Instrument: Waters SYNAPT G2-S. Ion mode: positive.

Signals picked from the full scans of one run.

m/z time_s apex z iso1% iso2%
143.101 449 2.3e2 - - -
214.138 449 1.8e2 - - -
157.997 449 1.4e2 - - -
144.976 449 2.2e2 - - -
281.051 449 1.7e2 - - -
188.159 450 4.0e2 - - -
201.107 450 2.9e2 - - -
348.241 450 2.7e2 - - -
223.090 450 2.4e2 - - -
158.184 451 4.1e2 - - -
208.940 451 2.2e2 - - -
413.269 451 1.7e2 - - -
127.974 451 1.6e2 - - -
147.038 451 1.6e2 - - -
164.138 451 1.5e2 - - -
125.980 452 4.2e2 - - -
289.162 452 3.4e2 - - -
179.058 452 2.6e2 - - -
114.958 452 1.5e2 - - -
195.906 456 4.3e2 - - -
142.959 456 3.2e2 - - -
138.982 457 3.0e2 - - -
117.083 458 2.3e2 - - -
174.006 458 1.8e2 - - -
140.989 458 1.8e2 - - -
158.090 460 1.8e2 - - -
92.959 460 1.6e2 - - -
233.071 460 1.4e2 - - -
285.129 461 4.3e2 - - -
257.193 461 2.4e2 - - -
158.956 461 1.7e2 - - -
167.101 461 1.6e2 - - -
199.091 463 4.5e2 - - -
130.001 463 1.7e2 - - -
131.944 463 1.5e2 - - -
213.163 463 1.4e2 - - -
291.112 465 4.3e2 - - -
137.958 465 3.2e2 - - -
144.976 465 2.8e2 - - -
101.052 465 2.0e2 - - -
170.093 465 1.4e2 - - -
227.123 470 2.7e2 - - -
114.964 470 2.7e2 - - -
118.079 470 2.4e2 - - -
149.017 470 2.4e2 - - -
181.104 470 2.2e2 - - -
140.061 470 1.9e2 - - -
209.114 470 1.7e2 - - -
121.095 470 1.3e2 - - -
138.984 472 2.0e2 - - -
112.949 473 3.9e2 - - -
237.169 473 2.8e2 - - -
179.101 473 2.1e2 - - -
284.295 473 1.6e2 - - -
112.960 473 9.4e1 - - -
156.068 475 2.6e2 - - -
240.086 475 2.6e2 - - -
225.109 475 1.9e2 - - -
140.991 477 1.9e2 - - -
281.099 477 1.8e2 - - -
222.126 477 1.7e2 - - -
177.086 477 1.6e2 - - -
171.094 477 1.5e2 - - -
296.017 477 1.2e2 - - -
198.030 478 3.3e2 - - -
268.908 478 2.4e2 - - -
233.073 478 2.4e2 - - -
216.124 478 2.2e2 - - -
170.090 478 1.7e2 - - -
285.131 478 1.6e2 - - -
158.183 480 2.4e2 - - -
163.033 480 2.2e2 - - -
131.924 480 2.0e2 - - -
258.147 480 1.8e2 - - -
147.038 480 1.1e2 - - -
92.960 481 2.7e2 - - -
141.929 481 1.8e2 - - -
293.109 481 1.8e2 - - -
199.177 481 1.3e2 - - -
172.972 482 2.7e2 - - -
174.145 484 2.1e2 - - -
124.957 484 1.9e2 - - -
177.050 484 9.7e1 - - -
192.943 485 3.4e2 - - -
118.020 485 1.9e2 - - -
274.165 485 1.4e2 - - -
122.054 485 9.5e1 - - -
199.091 487 2.2e2 - - -
167.912 487 2.1e2 - - -
182.182 487 1.9e2 - - -
251.123 487 1.7e2 - - -
241.160 487 1.3e2 - - -
271.113 488 4.6e2 - - -
273.109 488 4.0e2 - - -
241.066 488 3.3e2 - - -
174.077 488 2.0e2 - - -
279.863 488 1.3e2 - - -
102.947 488 9.7e1 - - -
151.917 489 2.9e2 - - -
236.936 489 2.0e2 - - -
130.001 489 1.8e2 - - -
149.091 489 1.4e2 - - -
218.155 489 1.2e2 - - -
413.272 490 3.0e2 - - -
181.928 490 2.9e2 - - -
194.110 490 2.8e2 - - -
118.080 490 2.1e2 - - -
191.102 490 1.8e2 - - -
117.928 490 1.4e2 - - -
144.074 490 1.3e2 - - -
192.170 490 1.1e2 - - -
166.953 490 1.0e2 - - -
157.080 493 2.3e2 - - -
201.882 493 2.2e2 - - -
161.006 493 1.9e2 - - -
207.094 493 1.4e2 - - -
195.908 494 4.1e2 - - -
111.961 494 2.4e2 - - -
284.235 494 1.8e2 - - -
153.084 494 1.6e2 - - -
91.047 495 2.6e2 - - -
135.074 495 2.2e2 - - -
179.063 495 1.7e2 - - -
187.121 495 1.4e2 - - -
103.949 496 3.4e2 - - -
174.143 496 2.2e2 - - -
429.247 496 1.9e2 - - -
345.189 496 1.8e2 - - -
265.139 496 1.5e2 - - -
174.086 496 1.2e2 - - -
269.098 498 4.0e2 - - -
158.956 498 2.0e2 - - -
135.986 498 1.6e2 - - -
296.017 498 1.5e2 - - -
159.111 498 1.4e2 - - -
94.958 499 3.6e2 - - -
116.969 499 3.2e2 - - -
162.086 499 2.4e2 - - -
236.168 499 2.2e2 - - -
217.952 499 2.2e2 - - -
199.143 499 1.6e2 - - -
180.075 499 1.4e2 - - -
161.054 500 2.8e2 - - -
209.926 500 2.3e2 - - -
230.887 500 2.2e2 - - -
176.926 500 1.1e2 - - -
214.913 501 4.2e2 - - -
114.965 502 2.8e2 - - -
281.053 502 2.8e2 - - -
114.085 502 1.7e2 - - -
233.114 502 8.6e1 - - -
100.504 502 2.2e2 - - -
179.083 502 1.6e2 - - -
241.882 502 1.3e2 - - -
218.153 502 1.1e2 - - -
125.979 503 3.5e2 - - -
214.915 503 2.9e2 - - -
295.049 503 2.4e2 - - -
105.062 503 2.3e2 - - -
413.275 506 2.9e2 - - -
97.984 506 2.5e2 - - -
161.006 506 1.9e2 - - -
170.089 508 2.0e2 - - -
149.090 508 1.3e2 - - -
140.957 508 1.2e2 - - -
89.932 509 3.2e2 - - -
312.326 509 2.9e2 - - -
227.033 509 2.4e2 - - -
284.238 509 2.0e2 - - -
235.128 509 1.9e2 - - -
139.105 509 1.8e2 - - -
107.078 509 1.2e2 - - -
211.090 509 9.0e1 - - -
211.062 510 4.3e2 - - -
258.053 510 3.0e2 - - -
195.094 510 2.3e2 - - -
261.129 510 2.0e2 - - -
216.124 510 1.5e2 - - -
239.120 510 1.3e2 - - -
267.156 510 1.2e2 - - -
109.094 511 4.1e2 - - -
171.094 511 2.3e2 - - -
123.110 511 1.6e2 - - -
227.087 511 1.3e2 - - -
163.069 513 4.3e2 - - -
190.928 513 3.9e2 - - -
174.144 513 2.1e2 - - -
223.128 513 1.7e2 - - -
267.100 514 2.9e2 - - -
302.078 514 2.1e2 - - -
161.072 514 2.0e2 - - -
191.935 514 1.6e2 - - -
108.998 515 4.4e2 - - -
172.988 515 4.1e2 - - -
235.043 515 3.9e2 - - -
287.184 515 3.0e2 - - -
78.992 515 1.8e2 - - -
357.179 515 1.5e2 - - -
118.020 519 4.2e2 - - -
91.013 519 3.7e2 - - -
208.941 519 2.0e2 - - -
158.090 519 1.8e2 - - -
281.098 519 1.7e2 - - -
281.051 520 3.7e2 - - -
265.140 521 2.6e2 - - -
131.944 521 1.9e2 - - -
145.029 521 1.8e2 - - -
112.949 522 3.6e2 - - -
127.025 522 3.5e2 - - -
138.034 522 3.3e2 - - -
249.144 522 2.9e2 - - -
209.925 522 2.0e2 - - -
181.102 522 2.0e2 - - -
227.122 522 1.4e2 - - -
185.110 523 3.1e2 - - -
176.926 523 2.6e2 - - -
234.987 523 2.2e2 - - -
109.962 523 1.9e2 - - -
140.063 523 1.7e2 - - -
122.956 523 1.1e2 - - -
367.271 525 3.4e2 - - -
296.015 525 2.6e2 - - -
269.134 525 2.2e2 - - -
170.092 525 1.8e2 - - -
137.958 526 2.7e2 - - -
446.109 526 2.0e2 - - -
236.935 526 1.4e2 - - -
282.036 526 1.4e2 - - -
91.014 528 4.1e2 - - -
101.052 528 4.1e2 - - -
140.990 528 3.5e2 - - -
329.159 531 4.1e2 - - -
97.954 531 2.3e2 - - -
158.955 531 2.0e2 - - -
118.079 531 1.7e2 - - -
309.186 531 1.4e2 - - -
197.124 532 3.2e2 - - -
357.172 532 3.0e2 - - -
115.007 532 1.6e2 - - -
189.957 532 1.6e2 - - -
191.100 532 1.5e2 - - -
118.025 534 3.6e2 - - -
217.953 534 3.6e2 - - -
413.270 534 3.6e2 - - -
138.983 534 2.7e2 - - -
276.198 534 2.1e2 - - -
215.035 534 1.7e2 - - -
193.098 534 1.7e2 - - -
143.975 534 1.2e2 - - -
159.056 534 1.1e2 - - -
161.072 535 3.9e2 - - -
192.943 535 3.0e2 - - -
383.149 535 2.1e2 - - -
139.032 535 2.0e2 - - -
179.066 535 1.9e2 - - -
114.084 535 1.6e2 - - -
301.075 536 4.6e2 - - -
251.016 536 3.0e2 - - -
237.142 536 2.2e2 - - -
268.019 536 1.9e2 - - -
209.111 536 1.9e2 - - -
145.030 536 1.8e2 - - -
118.023 537 4.7e2 - - -
257.133 537 4.3e2 - - -
387.242 537 3.4e2 - - -
219.051 537 2.8e2 - - -
261.130 537 2.3e2 - - -
179.102 537 2.0e2 - - -
135.985 537 2.0e2 - - -
195.096 537 1.9e2 - - -
232.887 537 1.8e2 - - -
163.108 537 1.2e2 - - -
175.141 537 9.6e1 - - -
115.957 539 3.9e2 - - -
367.174 539 2.0e2 - - -
239.124 539 1.6e2 - - -
175.107 539 1.3e2 - - -
126.953 539 1.3e2 - - -
247.889 539 1.0e2 - - -
214.913 540 3.6e2 - - -
329.140 540 2.6e2 - - -
255.155 541 2.0e2 - - -
192.143 541 1.8e2 - - -
112.960 541 1.3e2 - - -
230.886 544 2.0e2 - - -
163.143 544 1.7e2 - - -
141.953 545 4.7e2 - - -
72.930 545 4.1e2 - - -
109.962 545 2.3e2 - - -
175.071 545 2.0e2 - - -
105.063 545 1.9e2 - - -
143.973 545 1.7e2 - - -
397.167 545 1.4e2 - - -
471.230 545 1.0e2 - - -
190.929 546 2.4e2 - - -
87.997 546 2.2e2 - - -
207.133 546 1.4e2 - - -
189.087 546 1.3e2 - - -
159.111 546 1.3e2 - - -
329.194 546 3.4e2 - - -
151.916 546 2.6e2 - - -
269.134 546 1.8e2 - - -
92.959 546 1.7e2 - - -
111.961 546 1.6e2 - - -
441.307 546 1.4e2 - - -
308.207 547 4.2e2 - - -
107.079 548 2.0e2 - - -
236.936 548 1.7e2 - - -
301.073 549 4.4e2 - - -
144.132 549 3.3e2 - - -
225.105 550 3.4e2 - - -
359.206 550 2.9e2 - - -
116.968 550 2.9e2 - - -
284.236 550 2.9e2 - - -
119.078 550 2.8e2 - - -
149.053 550 2.4e2 - - -
262.856 550 1.5e2 - - -
126.965 551 4.6e2 - - -
301.199 551 4.4e2 - - -
183.108 551 3.9e2 - - -
209.149 551 3.0e2 - - -
105.946 551 2.6e2 - - -
281.099 551 2.5e2 - - -
291.156 551 2.2e2 - - -
312.328 551 2.0e2 - - -
135.074 551 1.9e2 - - -
201.883 551 1.6e2 - - -
171.093 551 1.5e2 - - -
267.119 551 1.3e2 - - -
153.085 551 1.2e2 - - -
290.948 552 3.5e2 - - -
355.265 552 2.6e2 - - -
146.974 552 2.4e2 - - -
313.162 552 2.0e2 - - -
78.991 552 1.4e2 - - -
142.960 553 4.4e2 - - -
425.315 553 3.5e2 - - -
133.079 553 1.8e2 - - -
163.032 556 3.3e2 - - -
114.964 556 3.0e2 - - -
227.122 556 1.9e2 - - -
149.090 556 1.6e2 - - -
220.202 556 1.5e2 - - -
156.036 557 2.4e2 - - -
172.128 557 2.0e2 - - -
209.934 557 1.4e2 - - -
141.928 557 1.3e2 - - -
175.072 558 2.6e2 - - -
268.908 558 1.7e2 - - -
216.123 558 1.7e2 - - -
114.084 558 1.7e2 - - -
292.159 558 1.2e2 - - -
142.971 558 9.0e1 - - -
284.294 559 2.0e2 - - -
179.058 559 1.8e2 - - -
222.141 559 1.8e2 - - -
158.149 559 1.5e2 - - -
140.955 559 1.4e2 - - -
112.949 560 4.6e2 - - -
215.042 560 3.1e2 - - -
397.168 560 2.1e2 - - -
181.116 560 1.7e2 - - -
111.961 560 1.4e2 - - -
257.170 561 3.5e2 - - -
116.970 561 2.2e2 - - -
219.895 561 1.7e2 - - -
101.053 561 3.6e2 - - -
351.239 561 2.7e2 - - -
279.155 561 1.9e2 - - -
251.159 561 1.8e2 - - -
317.050 561 1.8e2 - - -
117.927 561 1.4e2 - - -
233.148 561 1.2e2 - - -
194.114 562 4.1e2 - - -
269.099 562 3.0e2 - - -
125.089 562 1.6e2 - - -
177.122 564 3.3e2 - - -
237.145 564 2.0e2 - - -
126.952 564 2.0e2 - - -
90.499 564 1.7e2 - - -
205.118 564 1.6e2 - - -
265.177 564 1.1e2 - - -
123.074 566 2.4e2 - - -
131.943 566 2.2e2 - - -
261.130 566 2.0e2 - - -
279.157 566 1.8e2 - - -
207.133 569 2.4e2 - - -
285.166 569 2.4e2 - - -
191.102 569 2.1e2 - - -
236.935 569 1.8e2 - - -
131.079 570 1.8e2 - - -
208.939 570 1.5e2 - - -
323.184 570 1.2e2 - - -
245.132 571 4.6e2 - - -
77.031 571 3.4e2 - - -
117.953 571 3.0e2 - - -
187.121 571 2.0e2 - - -
272.878 571 1.2e2 - - -
430.250 571 9.9e1 - - -
233.111 573 4.7e2 - - -
